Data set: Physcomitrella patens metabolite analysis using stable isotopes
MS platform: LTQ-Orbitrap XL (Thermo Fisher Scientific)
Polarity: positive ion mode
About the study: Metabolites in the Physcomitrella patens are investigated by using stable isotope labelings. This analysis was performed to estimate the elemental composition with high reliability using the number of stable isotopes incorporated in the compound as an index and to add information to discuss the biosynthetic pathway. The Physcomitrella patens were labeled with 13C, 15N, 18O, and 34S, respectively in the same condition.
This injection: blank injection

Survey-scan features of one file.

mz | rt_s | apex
205.969 | 462 | 1.5e4
267.970 | 462 | 4.6e3
213.185 | 462 | 4.5e3
261.009 | 462 | 4.1e3
277.972 | 462 | 3.1e3
252.970 | 462 | 2.7e3
232.984 | 472 | 1.5e4
154.086 | 472 | 1.3e4
232.976 | 472 | 1.2e4
230.946 | 472 | 1.0e4
137.060 | 472 | 5.0e3
391.276 | 472 | 2.7e3
177.956 | 477 | 2.1e4
217.957 | 477 | 1.8e4
149.961 | 477 | 1.6e4
259.050 | 477 | 1.0e4
204.967 | 477 | 9.1e3
232.991 | 477 | 8.5e3
181.988 | 477 | 7.7e3
111.522 | 477 | 7.0e3
176.930 | 477 | 6.9e3
232.969 | 477 | 6.8e3
232.971 | 477 | 6.8e3
234.984 | 477 | 6.2e3
100.510 | 477 | 5.7e3
143.959 | 477 | 5.6e3
218.983 | 477 | 5.3e3
232.994 | 477 | 4.8e3
356.077 | 477 | 4.8e3
218.024 | 477 | 4.6e3
231.975 | 477 | 3.9e3
232.966 | 477 | 3.7e3
131.950 | 477 | 3.7e3
397.191 | 477 | 3.4e3
260.993 | 477 | 3.0e3
471.246 | 477 | 2.9e3
391.293 | 482 | 2.8e3
118.086 | 485 | 1.6e4
139.963 | 485 | 1.2e4
195.993 | 487 | 8.9e3
